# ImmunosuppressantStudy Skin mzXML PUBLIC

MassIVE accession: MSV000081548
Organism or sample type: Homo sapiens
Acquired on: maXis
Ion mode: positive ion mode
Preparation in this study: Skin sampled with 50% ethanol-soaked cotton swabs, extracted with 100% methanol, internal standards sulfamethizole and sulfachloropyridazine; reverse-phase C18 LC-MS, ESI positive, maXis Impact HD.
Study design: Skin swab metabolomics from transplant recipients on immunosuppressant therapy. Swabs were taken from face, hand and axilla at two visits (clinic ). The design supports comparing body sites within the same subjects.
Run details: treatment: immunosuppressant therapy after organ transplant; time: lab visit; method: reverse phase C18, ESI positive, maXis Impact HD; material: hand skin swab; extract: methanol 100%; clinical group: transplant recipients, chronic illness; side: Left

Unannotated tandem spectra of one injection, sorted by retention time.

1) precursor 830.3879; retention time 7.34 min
89.0614 ... 0.362
115.0777 ... 0.167
119.0537 ... 1.000
133.0864 ... 0.907
147.0483 ... 0.886
163.0794 ... 0.899
164.0825 ... 0.186
177.1123 ... 0.328
189.0938 ... 0.175
191.0735 ... 0.158
207.1049 ... 0.748
251.1321 ... 0.548
359.0295 ... 0.173
425.2565 ... 0.268

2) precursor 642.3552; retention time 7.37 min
89.0613 ... 0.304
119.0543 ... 0.265
133.0868 ... 1.000
144.0754 ... 0.144
145.0708 ... 0.130
147.0473 ... 0.199
177.1133 ... 0.738
207.1052 ... 0.162
221.1393 ... 0.314
283.1751 ... 0.329
285.0100 ... 0.131
299.0599 ... 0.149
355.0692 ... 0.256
525.2937 ... 0.161

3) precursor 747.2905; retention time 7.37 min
119.0571 ... 0.039
133.0874 ... 0.040
145.1022 ... 0.020
147.0482 ... 0.025
164.0832 ... 0.023
184.0760 ... 0.018
207.1025 ... 0.019
227.1306 ... 0.019
231.1233 ... 0.021
280.9322 ... 0.018
311.2979 ... 0.018
744.4406 ... 0.019
745.4506 ... 0.028
747.2908 ... 1.000

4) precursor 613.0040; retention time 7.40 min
89.0618 ... 0.353
119.0546 ... 0.232
133.0876 ... 1.000
145.0685 ... 0.204
147.0475 ... 0.151
163.0791 ... 0.118
177.1122 ... 0.608
207.1051 ... 0.161
221.1395 ... 0.237
239.1492 ... 0.109
283.1761 ... 0.188
299.0611 ... 0.105
317.1690 ... 0.165
355.0709 ... 0.264

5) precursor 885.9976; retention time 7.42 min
89.0612 ... 0.343
115.0765 ... 0.172
119.0532 ... 0.302
133.0873 ... 1.000
145.0692 ... 0.181
147.0482 ... 0.357
159.1026 ... 0.201
163.0797 ... 0.276
177.1132 ... 0.589
189.0942 ... 0.229
207.1049 ... 0.462
221.1380 ... 0.193
251.1303 ... 0.328
355.0706 ... 0.266

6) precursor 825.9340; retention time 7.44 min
89.0610 ... 0.132
119.0534 ... 0.117
133.0874 ... 0.327
144.0783 ... 0.071
145.0691 ... 0.063
147.0480 ... 0.129
163.0793 ... 0.068
177.1126 ... 0.156
189.0940 ... 0.062
207.1037 ... 0.145
221.1402 ... 0.073
251.1301 ... 0.088
355.0707 ... 0.061
824.4122 ... 1.000

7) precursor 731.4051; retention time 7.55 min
89.0612 ... 0.474
115.0763 ... 0.139
119.0533 ... 0.563
133.0872 ... 1.000
145.0691 ... 0.169
147.0484 ... 0.469
163.0792 ... 0.447
167.0565 ... 0.166
177.1127 ... 0.394
189.0954 ... 0.201
207.1051 ... 0.622
251.1316 ... 0.333
355.0701 ... 0.450
356.0700 ... 0.138

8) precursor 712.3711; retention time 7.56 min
89.0613 ... 0.511
119.0533 ... 0.596
133.0873 ... 1.000
145.0692 ... 0.201
147.0480 ... 0.547
159.1026 ... 0.128
163.0790 ... 0.386
167.0557 ... 0.173
177.1129 ... 0.429
189.0949 ... 0.183
207.1054 ... 0.503
251.1314 ... 0.276
299.0620 ... 0.145
355.0697 ... 0.368

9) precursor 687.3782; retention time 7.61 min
89.0616 ... 0.412
119.0531 ... 0.649
133.0866 ... 1.000
145.0709 ... 0.246
147.0475 ... 0.602
163.0780 ... 0.448
167.0567 ... 0.266
177.1122 ... 0.364
189.0950 ... 0.196
207.1059 ... 0.627
251.1305 ... 0.244
285.0086 ... 0.194
355.0700 ... 0.530
356.0717 ... 0.179

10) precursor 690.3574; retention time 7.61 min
89.0611 ... 0.496
119.0535 ... 0.906
133.0867 ... 1.000
147.0484 ... 0.652
159.1000 ... 0.304
163.0797 ... 0.357
167.0555 ... 0.425
177.1129 ... 0.479
189.0969 ... 0.263
207.1049 ... 0.609
239.0972 ... 0.328
251.1301 ... 0.425
285.0076 ... 0.283
355.0707 ... 0.549

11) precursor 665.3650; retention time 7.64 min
89.0621 ... 0.361
119.0526 ... 0.411
133.0861 ... 0.382
145.0692 ... 0.184
147.0485 ... 0.253
163.0800 ... 0.300
177.1135 ... 0.213
184.0730 ... 1.000
207.1057 ... 0.232
285.0090 ... 0.202
355.0697 ... 0.329
356.0735 ... 0.211
357.0689 ... 0.182
663.4175 ... 0.234

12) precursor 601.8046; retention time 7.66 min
89.0610 ... 0.401
119.0535 ... 1.000
133.0874 ... 0.675
145.0683 ... 0.270
147.0479 ... 0.686
163.0798 ... 0.512
167.0559 ... 0.344
177.1131 ... 0.340
207.1053 ... 0.575
251.1309 ... 0.282
285.0094 ... 0.222
299.0612 ... 0.282
355.0699 ... 0.400
356.0706 ... 0.193

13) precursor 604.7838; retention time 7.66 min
89.0607 ... 0.092
119.0534 ... 0.066
133.0871 ... 0.119
147.0480 ... 0.123
163.0789 ... 0.059
167.0564 ... 0.137
168.0556 ... 0.053
177.1129 ... 0.058
207.1051 ... 0.053
225.0419 ... 0.043
239.0964 ... 0.075
299.0611 ... 0.067
356.0714 ... 0.045
604.7817 ... 1.000

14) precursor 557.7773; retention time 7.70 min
89.0612 ... 0.444
119.0530 ... 1.000
133.0872 ... 0.631
147.0485 ... 0.677
163.0795 ... 0.486
167.0554 ... 0.682
177.1125 ... 0.238
207.1046 ... 0.417
225.0436 ... 0.300
251.1313 ... 0.201
281.0508 ... 0.226
285.0100 ... 0.250
299.0615 ... 0.281
355.0691 ... 0.418

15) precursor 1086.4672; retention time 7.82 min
87.0459 ... 0.079
89.0610 ... 0.071
119.0519 ... 0.095
133.0872 ... 0.178
134.0905 ... 0.073
145.0708 ... 0.074
159.1028 ... 0.066
163.0782 ... 0.180
177.1110 ... 0.141
207.1039 ... 0.156
251.1308 ... 0.135
1082.5237 ... 0.083
1083.5088 ... 0.104
1086.4657 ... 1.000

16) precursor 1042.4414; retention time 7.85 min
89.0603 ... 0.112
115.0766 ... 0.082
117.0910 ... 0.084
133.0859 ... 0.189
147.0487 ... 0.164
163.0787 ... 0.123
175.1335 ... 0.121
207.1048 ... 0.102
251.1302 ... 0.108
1038.5186 ... 0.180
1039.0331 ... 0.102
1039.5271 ... 0.135
1040.4939 ... 0.087
1042.4393 ... 1.000

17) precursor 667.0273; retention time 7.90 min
89.0614 ... 0.350
119.0532 ... 0.226
133.0876 ... 1.000
144.0790 ... 0.187
145.0684 ... 0.245
147.0477 ... 0.169
163.0801 ... 0.233
177.1134 ... 0.935
184.0748 ... 0.473
221.1386 ... 0.345
283.1755 ... 0.441
355.0667 ... 0.157
359.0291 ... 0.231
665.4253 ... 0.262

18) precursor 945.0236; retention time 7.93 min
89.0614 ... 0.411
115.0776 ... 0.137
119.0539 ... 0.276
133.0875 ... 1.000
147.0491 ... 0.256
159.1033 ... 0.214
163.0799 ... 0.258
175.0983 ... 0.120
177.1135 ... 0.480
189.0953 ... 0.158
207.1059 ... 0.484
221.1393 ... 0.135
233.1209 ... 0.133
251.1324 ... 0.279

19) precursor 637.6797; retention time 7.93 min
89.0609 ... 0.331
119.0539 ... 0.185
133.0871 ... 1.000
145.0697 ... 0.130
147.0488 ... 0.147
163.0799 ... 0.169
177.1139 ... 0.498
189.0952 ... 0.114
207.1058 ... 0.173
221.1406 ... 0.170
225.0432 ... 0.104
283.1765 ... 0.278
355.0704 ... 0.101
359.0296 ... 0.165

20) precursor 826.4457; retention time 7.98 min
89.0619 ... 0.509
119.0537 ... 0.560
133.0871 ... 1.000
145.0683 ... 0.220
147.0490 ... 0.657
163.0793 ... 0.614
177.1142 ... 0.516
189.0956 ... 0.458
191.0812 ... 0.195
205.1225 ... 0.341
207.1068 ... 0.704
223.0674 ... 0.318
251.1306 ... 0.321
359.0307 ... 0.247

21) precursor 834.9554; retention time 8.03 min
89.0611 ... 0.484
115.0765 ... 0.162
119.0533 ... 0.514
133.0874 ... 1.000
147.0484 ... 0.453
159.1024 ... 0.149
163.0794 ... 0.433
177.1130 ... 0.625
189.0946 ... 0.230
207.1055 ... 0.569
221.1392 ... 0.152
223.0643 ... 0.154
233.1214 ... 0.158
251.1311 ... 0.340

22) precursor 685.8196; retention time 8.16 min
89.0610 ... 0.064
119.0536 ... 0.079
133.0871 ... 0.116
147.0478 ... 0.072
163.0786 ... 0.059
167.0562 ... 0.067
177.1117 ... 0.050
207.1059 ... 0.051
227.1282 ... 0.071
239.0956 ... 0.051
397.2221 ... 0.041
415.2328 ... 0.036
483.3669 ... 0.042
685.8174 ... 1.000

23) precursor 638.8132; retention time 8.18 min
89.0610 ... 0.549
119.0534 ... 1.000
133.0874 ... 0.992
145.0692 ... 0.208
147.0484 ... 0.727
163.0799 ... 0.545
167.0563 ... 0.419
177.1126 ... 0.254
207.1051 ... 0.787
225.0433 ... 0.227
239.0955 ... 0.231
251.1308 ... 0.346
355.0694 ... 0.256
359.0287 ... 0.318

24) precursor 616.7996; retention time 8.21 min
89.0611 ... 0.510
119.0530 ... 1.000
133.0869 ... 0.670
145.0675 ... 0.201
147.0477 ... 0.910
163.0791 ... 0.531
167.0561 ... 0.535
177.1123 ... 0.261
207.1049 ... 0.551
225.0430 ... 0.258
239.0945 ... 0.227
251.1302 ... 0.285
355.0691 ... 0.265
359.0277 ... 0.279

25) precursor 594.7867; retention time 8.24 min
89.0605 ... 0.336
119.0531 ... 1.000
133.0876 ... 0.602
145.0695 ... 0.185
147.0482 ... 0.644
149.0456 ... 0.156
163.0786 ... 0.433
167.0568 ... 0.586
207.1044 ... 0.470
225.0432 ... 0.260
239.0955 ... 0.186
251.1312 ... 0.245
355.0707 ... 0.200
359.0281 ... 0.253

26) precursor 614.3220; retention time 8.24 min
89.0611 ... 0.465
119.0530 ... 1.000
133.0874 ... 0.807
147.0481 ... 0.776
163.0798 ... 0.415
167.0555 ... 0.408
169.0497 ... 0.220
177.1120 ... 0.406
207.1047 ... 0.351
225.0430 ... 0.303
239.0968 ... 0.267
251.1305 ... 0.303
359.0273 ... 0.387
429.0838 ... 0.200

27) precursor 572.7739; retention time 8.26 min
89.0605 ... 0.631
103.0223 ... 0.289
119.0535 ... 0.871
133.0874 ... 0.792
145.0690 ... 0.245
147.0479 ... 0.910
149.0441 ... 0.247
163.0793 ... 0.581
167.0556 ... 1.000
207.1069 ... 0.692
225.0455 ... 0.247
317.1711 ... 0.492
355.0663 ... 0.252
359.0292 ... 0.344

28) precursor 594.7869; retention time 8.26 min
89.0599 ... 1.000
115.0688 ... 0.386
119.0531 ... 0.972
133.0878 ... 0.790
147.0477 ... 0.750
148.0458 ... 0.364
149.0441 ... 0.426
163.0786 ... 0.562
167.0542 ... 0.614
177.1125 ... 0.670
207.1049 ... 0.438
341.0145 ... 0.443
355.0682 ... 0.330
397.3810 ... 0.415

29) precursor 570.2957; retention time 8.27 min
89.0612 ... 0.425
119.0542 ... 1.000
120.0548 ... 0.224
133.0853 ... 0.462
147.0493 ... 0.678
163.0781 ... 0.388
167.0561 ... 0.565
177.1158 ... 0.464
189.0908 ... 0.251
207.1063 ... 0.499
225.0426 ... 0.253
239.0945 ... 0.251
251.1300 ... 0.246
317.1711 ... 0.226

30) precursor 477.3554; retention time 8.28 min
95.0885 ... 0.066
123.0856 ... 0.062
133.0925 ... 0.070
147.8427 ... 0.062
162.1489 ... 0.068
199.0680 ... 0.070
250.0643 ... 0.047
255.1182 ... 0.085
305.1365 ... 0.045
306.1367 ... 0.085
362.1914 ... 0.150
363.1974 ... 0.068
423.2285 ... 0.066
477.3533 ... 1.000
